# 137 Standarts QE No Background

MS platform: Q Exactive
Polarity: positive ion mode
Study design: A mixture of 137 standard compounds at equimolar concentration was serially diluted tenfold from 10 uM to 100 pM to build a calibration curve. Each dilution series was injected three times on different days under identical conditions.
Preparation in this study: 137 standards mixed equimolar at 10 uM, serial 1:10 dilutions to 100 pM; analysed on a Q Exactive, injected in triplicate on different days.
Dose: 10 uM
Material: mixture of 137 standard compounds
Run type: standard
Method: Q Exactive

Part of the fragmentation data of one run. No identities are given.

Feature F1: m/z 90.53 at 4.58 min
[76.999, 7]
[79.018, 100]
[83.010, 4]
[86.004, 23]
[87.004, 5]
[88.000, 21]
[88.005, 80]
[88.024, 39]

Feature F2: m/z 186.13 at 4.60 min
[75.027, 28]
[77.006, 9]
[79.022, 23]
[93.037, 29]
[95.016, 15]
[107.053, 10]
[121.068, 4]
[127.094, 13]
[145.104, 32]
[163.115, 100]

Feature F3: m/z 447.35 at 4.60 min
[78.938, 10]
[83.063, 8]
[100.112, 100]
[107.872, 10]
[160.042, 21]
[319.185, 10]
[320.904, 10]
[350.941, 10]

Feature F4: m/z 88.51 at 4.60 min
[76.999, 47]
[77.988, 4]
[79.022, 8]
[86.004, 100]

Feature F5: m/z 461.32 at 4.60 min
[100.112, 100]
[199.148, 8]
[239.142, 3]
[245.076, 4]
[259.169, 9]
[265.160, 4]

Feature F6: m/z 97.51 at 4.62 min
[76.999, 40]
[79.022, 8]
[86.004, 100]
[95.009, 22]

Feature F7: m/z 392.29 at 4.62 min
[122.097, 21]
[123.100, 4]
[149.023, 100]
[150.027, 49]
[167.034, 7]

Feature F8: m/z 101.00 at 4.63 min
[77.882, 4]
[77.997, 3]
[82.012, 30]
[83.050, 100]
[86.004, 5]
[87.002, 9]
[101.004, 20]

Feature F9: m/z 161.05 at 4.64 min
[88.030, 3]
[114.037, 24]
[115.041, 100]
[143.036, 5]
[161.046, 100]

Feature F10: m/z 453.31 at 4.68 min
[100.112, 41]
[161.133, 2]
[285.184, 3]
[373.753, 4]
[444.311, 47]
[445.314, 4]
[446.325, 2]
[453.316, 100]

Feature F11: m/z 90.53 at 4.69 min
[79.018, 100]
[86.004, 5]
[88.001, 9]
[88.005, 63]
[88.024, 19]

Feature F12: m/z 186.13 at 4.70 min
[75.027, 28]
[77.006, 10]
[79.022, 25]
[93.037, 28]
[95.016, 15]
[107.053, 9]
[127.094, 14]
[145.104, 32]
[163.115, 100]
[181.125, 4]

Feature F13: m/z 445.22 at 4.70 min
[101.024, 22]
[161.096, 21]
[223.148, 21]
[241.158, 25]
[249.163, 21]
[267.174, 77]
[281.190, 24]
[291.174, 62]
[309.184, 100]
[327.195, 51]

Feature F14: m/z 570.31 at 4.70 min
[116.071, 4]
[151.075, 9]
[165.091, 7]
[189.091, 15]
[256.154, 100]
[327.159, 8]
[370.201, 13]
[570.306, 18]

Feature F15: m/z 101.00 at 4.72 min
[77.997, 5]
[82.012, 24]
[83.050, 100]
[86.004, 11]
[87.002, 20]
[101.004, 12]

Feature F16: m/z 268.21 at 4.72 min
[91.055, 14]
[95.073, 3]
[109.071, 7]
[150.128, 5]
[162.970, 4]
[225.055, 10]
[226.054, 3]
[246.067, 5]
[247.074, 100]

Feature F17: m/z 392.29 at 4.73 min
[84.081, 4]
[122.097, 30]
[123.100, 11]
[149.023, 100]
[150.027, 49]
[167.034, 5]

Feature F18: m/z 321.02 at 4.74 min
[229.052, 7]
[265.029, 4]
[275.013, 100]
[303.008, 44]
[321.019, 10]

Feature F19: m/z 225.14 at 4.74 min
[132.081, 54]
[135.068, 20]
[163.099, 59]
[165.006, 19]
[177.115, 73]
[189.102, 37]
[190.109, 30]
[191.118, 28]
[195.089, 100]
[218.128, 34]

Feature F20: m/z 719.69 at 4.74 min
[217.922, 11]
[293.953, 13]
[321.948, 90]
[420.858, 32]
[448.853, 100]
[471.729, 4]
[547.762, 13]
[702.662, 9]

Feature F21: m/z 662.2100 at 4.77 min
[121.089, 6]
[136.076, 9]
[149.071, 100]
[149.083, 19]
[162.079, 22]
[182.063, 39]
[279.136, 5]
[282.123, 85]
[297.147, 79]
[328.111, 9]

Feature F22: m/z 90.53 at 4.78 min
[76.999, 5]
[79.018, 87]
[86.004, 9]
[88.005, 100]
[88.024, 25]

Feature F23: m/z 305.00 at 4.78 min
[277.010, 100]

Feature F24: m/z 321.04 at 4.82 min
[229.053, 8]
[265.029, 4]
[275.013, 100]
[275.998, 3]
[303.008, 43]

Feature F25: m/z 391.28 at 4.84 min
[84.081, 3]
[114.037, 4]
[122.097, 31]
[123.100, 5]
[144.044, 12]
[145.048, 10]
[149.023, 100]
[160.042, 15]
[161.046, 8]
[167.034, 6]

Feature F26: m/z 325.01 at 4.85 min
[231.049, 7]
[269.023, 4]
[279.008, 100]
[279.991, 4]
[307.002, 43]
[325.013, 11]

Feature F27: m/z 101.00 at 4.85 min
[76.999, 5]
[77.997, 6]
[82.012, 18]
[83.050, 100]
[86.004, 11]
[87.002, 18]
[89.002, 4]
[96.007, 7]

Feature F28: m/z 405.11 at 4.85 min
[116.033, 9]
[122.097, 19]
[144.044, 15]
[145.048, 11]
[162.038, 31]
[163.041, 16]
[243.076, 9]
[244.079, 17]
[344.100, 100]
[387.105, 13]

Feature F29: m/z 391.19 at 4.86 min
[114.037, 3]
[122.097, 31]
[123.100, 5]
[144.044, 12]
[145.048, 10]
[149.023, 100]
[160.042, 15]
[161.046, 6]
[167.034, 6]

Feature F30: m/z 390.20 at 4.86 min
[84.081, 5]
[114.037, 22]
[122.097, 48]
[144.044, 100]
[159.058, 6]
[160.043, 100]
[186.055, 20]
[188.037, 4]
[203.081, 8]

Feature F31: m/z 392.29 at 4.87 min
[116.033, 6]
[122.097, 24]
[123.100, 6]
[144.044, 37]
[145.048, 6]
[149.023, 100]
[150.027, 49]
[160.043, 9]
[162.038, 27]
[186.055, 7]

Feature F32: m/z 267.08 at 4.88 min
[95.073, 3]
[109.071, 8]
[224.057, 5]
[245.068, 4]
[246.075, 100]

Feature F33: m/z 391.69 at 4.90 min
[122.097, 24]
[123.100, 3]
[144.044, 10]
[145.048, 5]
[149.023, 100]
[160.043, 8]
[161.046, 4]
[167.034, 6]

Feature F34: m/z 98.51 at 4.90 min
[76.999, 43]
[77.999, 22]
[79.022, 8]
[79.055, 3]
[81.070, 28]
[86.004, 100]
[87.005, 81]
[90.948, 8]
[95.009, 16]

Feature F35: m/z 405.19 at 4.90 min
[84.081, 5]
[122.097, 49]
[162.038, 7]
[304.069, 6]
[333.096, 6]
[344.100, 100]
[361.125, 5]
[364.165, 46]
[387.106, 12]
[388.091, 4]

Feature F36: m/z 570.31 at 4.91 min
[116.071, 3]
[151.075, 8]
[165.091, 6]
[189.091, 13]
[256.154, 100]
[327.158, 7]
[370.201, 11]
[570.307, 16]

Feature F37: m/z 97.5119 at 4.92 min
[76.999, 44]
[79.022, 8]
[86.004, 100]
[95.009, 22]

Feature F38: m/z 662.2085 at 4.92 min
[121.089, 7]
[136.076, 6]
[149.071, 100]
[149.083, 20]
[162.079, 23]
[182.063, 34]
[279.136, 6]
[282.123, 82]
[297.147, 76]
[328.111, 7]

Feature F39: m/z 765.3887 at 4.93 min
[122.097, 100]
[214.086, 42]
[240.102, 29]
[291.149, 58]
[323.175, 51]
[453.202, 25]
[455.218, 49]
[513.224, 25]
[584.276, 63]
[612.270, 50]

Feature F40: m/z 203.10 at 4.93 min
[105.070, 4]
[119.086, 4]
[133.065, 6]
[144.045, 9]
[147.081, 10]
[161.071, 100]
[161.095, 5]
[182.094, 8]
[189.046, 6]
[195.050, 52]

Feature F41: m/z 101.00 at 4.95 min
[82.012, 17]
[83.050, 100]
[87.002, 15]
[101.003, 17]

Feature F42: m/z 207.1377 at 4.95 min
[95.050, 6]
[107.086, 4]
[109.065, 7]
[137.060, 20]
[147.117, 4]
[151.075, 4]
[161.132, 4]
[165.127, 100]
[189.128, 4]
[207.138, 15]

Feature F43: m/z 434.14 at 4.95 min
[114.037, 16]
[116.071, 8]
[144.044, 51]
[160.043, 100]
[172.042, 4]
[186.055, 21]
[218.048, 5]
[287.048, 16]
[384.100, 4]
[402.112, 4]

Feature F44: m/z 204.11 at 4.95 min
[84.960, 10]
[153.059, 6]
[161.071, 5]
[162.074, 3]
[162.973, 7]
[180.984, 5]
[195.050, 41]
[204.108, 100]

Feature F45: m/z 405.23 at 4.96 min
[122.097, 18]
[344.100, 26]
[346.154, 5]
[364.165, 100]

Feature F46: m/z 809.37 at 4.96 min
[122.097, 100]
[214.086, 10]
[240.102, 14]
[263.154, 7]
[291.149, 17]
[323.175, 15]
[404.196, 6]
[499.207, 11]
[557.212, 15]
[628.266, 9]

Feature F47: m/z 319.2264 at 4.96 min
[105.070, 31]
[109.101, 27]
[111.081, 24]
[131.085, 46]
[173.132, 32]
[185.132, 27]
[203.143, 58]
[273.221, 50]
[283.205, 32]
[301.216, 100]

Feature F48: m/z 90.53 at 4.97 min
[75.109, 4]
[76.999, 3]
[78.995, 4]
[79.018, 100]
[86.004, 17]
[88.000, 11]
[88.005, 89]
[88.024, 27]

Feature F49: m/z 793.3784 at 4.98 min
[122.097, 100]
[214.086, 16]
[240.102, 15]
[263.154, 8]
[291.149, 21]
[323.175, 17]
[347.175, 10]
[483.212, 19]
[541.218, 15]
[612.270, 14]

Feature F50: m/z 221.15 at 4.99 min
[135.117, 4]
[145.101, 11]
[163.112, 100]
[203.143, 4]
[221.153, 11]

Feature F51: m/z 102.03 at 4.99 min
[78.995, 3]
[79.018, 100]
[83.010, 10]
[84.053, 13]
[88.000, 18]
[88.023, 27]

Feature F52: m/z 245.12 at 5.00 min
[88.953, 5]
[99.092, 60]
[114.115, 24]
[166.966, 7]
[169.097, 26]
[184.977, 19]
[204.108, 14]
[231.102, 7]
[245.117, 100]

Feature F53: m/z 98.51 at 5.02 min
[76.999, 37]
[77.999, 21]
[79.022, 5]
[79.055, 5]
[81.070, 22]
[86.004, 69]
[87.005, 100]
[90.948, 7]
[95.009, 13]
[96.010, 6]

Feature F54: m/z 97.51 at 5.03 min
[76.999, 39]
[79.022, 9]
[79.055, 4]
[86.004, 100]
[95.009, 24]

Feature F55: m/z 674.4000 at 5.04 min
[417.163, 9]
[418.166, 16]
[419.168, 12]
[434.189, 7]
[435.193, 15]
[436.195, 11]
[571.310, 11]
[572.313, 39]
[573.316, 100]
[674.399, 15]

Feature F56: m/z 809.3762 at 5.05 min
[122.097, 100]
[214.086, 9]
[240.101, 12]
[263.154, 6]
[291.149, 14]
[323.175, 12]
[497.192, 4]
[499.206, 10]
[557.212, 12]
[628.265, 8]

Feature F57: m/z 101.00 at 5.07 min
[77.997, 4]
[82.011, 14]
[83.050, 100]
[86.004, 8]
[87.002, 11]
[101.003, 9]

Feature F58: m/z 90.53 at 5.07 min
[78.995, 7]
[79.018, 100]
[88.005, 76]
[88.024, 28]

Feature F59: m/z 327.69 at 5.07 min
[146.060, 100]
[173.071, 54]
[174.055, 54]
[256.139, 10]
[266.189, 16]
[277.144, 34]
[311.213, 7]
[312.079, 7]
[315.703, 4]
[316.206, 6]

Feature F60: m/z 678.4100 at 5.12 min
[163.111, 24]
[164.115, 9]
[257.190, 10]
[258.193, 8]
[275.200, 100]
[276.203, 78]
[343.190, 18]
[344.194, 19]
[403.211, 42]
[404.214, 51]

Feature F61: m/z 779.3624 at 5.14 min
[122.097, 100]
[214.086, 9]
[240.102, 13]
[263.154, 6]
[291.149, 15]
[323.175, 11]
[469.196, 12]
[527.202, 13]
[588.270, 6]
[598.253, 8]

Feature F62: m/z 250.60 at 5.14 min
[98.976, 100]
[116.986, 69]
[121.065, 14]
[134.997, 25]
[140.002, 11]
[143.001, 12]
[158.013, 10]
[161.096, 16]
[200.077, 11]
[209.084, 13]

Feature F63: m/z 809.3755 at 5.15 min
[122.097, 100]
[214.086, 6]
[240.102, 10]
[263.154, 4]
[291.149, 9]
[323.175, 7]
[499.207, 6]
[557.213, 20]
[646.276, 4]
[678.303, 4]

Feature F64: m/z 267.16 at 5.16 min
[121.101, 18]
[145.101, 22]
[149.096, 32]
[161.132, 25]
[163.112, 18]
[179.143, 31]
[189.127, 30]
[207.138, 100]
[225.148, 66]
[246.075, 28]

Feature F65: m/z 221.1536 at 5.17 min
[135.117, 4]
[145.101, 13]
[163.112, 100]
[203.143, 4]
[221.153, 14]

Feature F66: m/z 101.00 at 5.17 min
[82.011, 18]
[83.050, 100]
[86.004, 7]
[87.002, 11]
[101.003, 13]

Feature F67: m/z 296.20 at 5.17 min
[95.086, 5]
[109.101, 7]
[133.065, 30]
[145.065, 5]
[159.080, 100]
[173.096, 3]
[255.174, 13]

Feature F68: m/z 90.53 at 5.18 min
[79.018, 100]
[86.004, 24]
[87.004, 7]
[88.000, 12]
[88.005, 88]
[88.024, 36]

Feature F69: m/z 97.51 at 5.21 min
[76.999, 42]
[79.022, 8]
[79.055, 3]
[86.004, 100]
[95.009, 22]

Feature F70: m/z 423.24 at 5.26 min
[86.097, 5]
[112.112, 6]
[175.086, 18]
[232.144, 29]
[310.082, 5]
[323.090, 8]
[325.118, 12]
[338.113, 64]
[364.164, 6]
[382.176, 100]

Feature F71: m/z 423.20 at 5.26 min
[112.112, 6]
[175.086, 18]
[232.144, 29]
[310.082, 6]
[323.089, 8]
[325.118, 11]
[338.113, 66]
[364.165, 6]
[382.176, 100]
[423.202, 9]

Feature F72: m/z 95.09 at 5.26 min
[80.063, 7]
[91.055, 15]
[93.070, 100]

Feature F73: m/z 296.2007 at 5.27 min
[95.086, 8]
[109.101, 7]
[133.065, 29]
[145.065, 5]
[159.080, 100]
[255.174, 13]

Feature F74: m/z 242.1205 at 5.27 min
[97.065, 27]
[101.042, 14]
[114.092, 100]
[146.063, 8]

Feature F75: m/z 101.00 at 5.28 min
[77.997, 7]
[82.011, 11]
[83.050, 100]
[86.004, 7]
[87.002, 13]
[89.003, 4]
[101.003, 7]

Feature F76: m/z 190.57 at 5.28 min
[97.065, 5]
[121.052, 12]
[140.051, 7]
[148.063, 100]
[153.042, 22]
[169.086, 6]

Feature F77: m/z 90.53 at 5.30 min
[79.018, 98]
[88.005, 100]
[88.024, 29]

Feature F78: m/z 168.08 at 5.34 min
[84.961, 1]
[101.108, 10]
[116.966, 1]
[134.919, 1]
[150.026, 1]
[168.077, 100]

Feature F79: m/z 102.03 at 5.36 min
[78.995, 3]
[79.018, 100]
[84.053, 13]
[88.001, 11]
[88.024, 23]

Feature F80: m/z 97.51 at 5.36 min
[76.999, 41]
[79.022, 7]
[79.055, 5]
[86.004, 100]
[95.009, 28]

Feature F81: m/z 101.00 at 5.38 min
[77.997, 4]
[82.012, 22]
[83.050, 100]
[86.004, 8]
[87.002, 19]
[89.002, 6]
[91.017, 3]
[101.004, 15]

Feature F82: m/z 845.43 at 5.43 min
[93.070, 26]
[105.070, 27]
[107.086, 35]
[112.112, 100]
[121.065, 28]
[123.081, 24]
[149.060, 69]
[161.096, 44]
[753.388, 36]
[813.407, 51]

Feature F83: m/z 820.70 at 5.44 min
[223.062, 5]
[323.964, 11]
[350.974, 25]
[379.953, 27]
[477.878, 3]
[604.783, 40]
[633.766, 17]
[731.687, 100]

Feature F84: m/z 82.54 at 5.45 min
[80.035, 100]

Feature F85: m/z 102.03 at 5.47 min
[79.018, 100]
[88.001, 8]
[88.024, 31]

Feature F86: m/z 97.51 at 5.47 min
[76.999, 50]
[79.022, 9]
[86.004, 100]
[95.009, 28]

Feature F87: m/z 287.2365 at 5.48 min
[133.101, 19]
[135.117, 25]
[147.117, 31]
[159.117, 42]
[161.132, 20]
[173.132, 16]
[213.164, 37]
[229.195, 30]
[269.226, 100]
[287.237, 18]

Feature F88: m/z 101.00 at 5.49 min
[82.012, 16]
[83.050, 100]
[86.004, 6]
[87.002, 16]
[89.002, 5]
[101.004, 21]

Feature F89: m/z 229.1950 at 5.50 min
[95.086, 12]
[105.070, 11]
[119.086, 9]
[133.101, 14]
[145.101, 9]
[147.117, 86]
[159.117, 19]
[161.132, 21]
[173.132, 36]
[229.195, 100]

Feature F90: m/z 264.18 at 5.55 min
[123.024, 6]
[165.071, 100]

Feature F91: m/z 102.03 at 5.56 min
[79.018, 100]
[84.053, 10]
[88.001, 5]
[88.024, 19]
[91.002, 3]

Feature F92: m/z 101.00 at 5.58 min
[82.012, 27]
[83.050, 100]
[87.002, 16]
[89.002, 7]
[96.007, 5]
[98.008, 7]
[101.004, 18]

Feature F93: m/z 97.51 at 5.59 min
[76.999, 47]
[79.022, 6]
[86.004, 100]
[95.009, 26]

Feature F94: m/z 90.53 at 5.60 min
[79.018, 64]
[84.946, 4]
[86.004, 3]
[88.005, 100]
[88.024, 20]

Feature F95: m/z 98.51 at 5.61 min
[76.999, 22]
[77.999, 21]
[79.055, 4]
[81.070, 19]
[86.004, 52]
[87.005, 100]
[90.948, 9]
[95.009, 12]
[96.010, 6]

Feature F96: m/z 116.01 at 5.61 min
[75.027, 89]
[86.004, 10]
[88.076, 11]
[92.949, 11]
[93.000, 5]
[93.037, 100]
[98.068, 22]
[104.916, 7]

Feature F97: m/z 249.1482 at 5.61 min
[107.086, 33]
[145.101, 54]
[161.096, 40]
[163.112, 41]
[173.096, 65]
[189.127, 37]
[191.106, 96]
[203.143, 47]
[231.138, 55]
[249.148, 100]

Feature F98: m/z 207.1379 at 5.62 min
[93.070, 14]
[105.070, 13]
[107.086, 17]
[119.086, 14]
[149.096, 28]
[151.112, 18]
[161.132, 24]
[179.143, 13]
[189.127, 19]
[207.138, 100]

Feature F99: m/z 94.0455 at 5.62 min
[80.035, 100]
[82.014, 69]
[82.929, 12]
[94.042, 43]

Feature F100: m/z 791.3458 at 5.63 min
[141.016, 10]
[163.111, 19]
[221.153, 4]
[243.135, 9]
[261.146, 100]
[289.140, 13]
[361.162, 5]
[407.167, 4]

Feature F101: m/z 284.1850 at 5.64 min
[93.070, 14]
[105.070, 17]
[107.086, 18]
[119.086, 14]
[133.101, 13]
[135.117, 12]
[145.101, 53]
[149.096, 9]
[163.112, 100]
[173.096, 19]

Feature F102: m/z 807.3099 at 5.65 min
[163.112, 10]
[225.080, 67]
[237.080, 10]
[243.090, 68]
[255.090, 9]
[277.111, 56]
[295.121, 100]
[305.106, 14]
[313.131, 7]
[323.116, 95]

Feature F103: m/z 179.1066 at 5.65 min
[81.070, 17]
[93.070, 16]
[105.070, 14]
[109.065, 37]
[123.081, 59]
[123.117, 14]
[133.101, 28]
[151.112, 45]
[161.096, 30]
[179.107, 100]

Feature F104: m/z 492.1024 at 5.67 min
[201.091, 21]
[246.925, 100]
[421.029, 93]

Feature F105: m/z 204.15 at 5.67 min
[84.960, 10]
[145.101, 28]
[146.104, 100]
[158.104, 9]
[160.120, 11]
[162.099, 9]
[162.136, 17]
[186.136, 19]
[195.050, 29]
[204.147, 66]

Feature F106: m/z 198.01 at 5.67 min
[110.975, 3]
[128.986, 4]
[156.981, 25]
[157.069, 5]
[174.991, 100]
[193.002, 48]

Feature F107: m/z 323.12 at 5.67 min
[207.068, 7]
[225.080, 100]
[237.080, 14]
[243.090, 94]
[255.090, 15]
[277.010, 18]
[277.110, 25]
[295.121, 44]
[305.005, 10]
[323.117, 12]

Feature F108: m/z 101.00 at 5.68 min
[77.997, 5]
[82.011, 12]
[83.050, 100]
[86.004, 8]
[87.002, 16]
[89.003, 6]
[96.007, 6]

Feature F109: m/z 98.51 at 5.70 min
[76.999, 8]
[77.999, 11]
[81.071, 19]
[86.004, 28]
[87.005, 100]
[90.948, 8]
[95.009, 5]
[96.010, 8]

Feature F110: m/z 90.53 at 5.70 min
[79.018, 93]
[88.005, 100]
[88.024, 33]

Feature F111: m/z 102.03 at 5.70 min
[79.018, 100]
[84.053, 10]
[88.000, 11]
[88.024, 28]

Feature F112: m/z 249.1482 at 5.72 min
[107.086, 31]
[145.101, 61]
[161.096, 35]
[163.111, 38]
[173.096, 59]
[189.127, 37]
[191.107, 100]
[203.143, 50]
[231.138, 52]
[249.148, 95]

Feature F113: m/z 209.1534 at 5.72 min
[85.065, 28]
[107.086, 28]
[109.101, 37]
[131.086, 25]
[133.101, 100]
[149.132, 28]
[151.112, 75]
[173.132, 58]
[191.143, 30]
[209.154, 45]

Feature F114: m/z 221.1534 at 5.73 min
[135.117, 4]
[145.101, 12]
[163.112, 100]
[203.143, 4]
[221.153, 13]

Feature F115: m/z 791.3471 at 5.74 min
[122.096, 8]
[141.016, 10]
[163.112, 21]
[243.135, 9]
[261.146, 100]
[289.140, 15]
[349.081, 5]
[350.086, 5]
[361.161, 5]
[407.168, 4]

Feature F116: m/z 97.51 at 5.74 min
[76.999, 45]
[79.022, 7]
[86.004, 100]
[95.009, 30]

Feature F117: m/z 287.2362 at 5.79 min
[135.117, 23]
[147.117, 31]
[159.117, 37]
[161.132, 18]
[173.133, 16]
[187.148, 16]
[213.164, 37]
[229.195, 24]
[269.226, 100]
[287.236, 16]

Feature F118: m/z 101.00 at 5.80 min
[82.012, 13]
[83.050, 100]
[87.002, 7]
[101.004, 8]
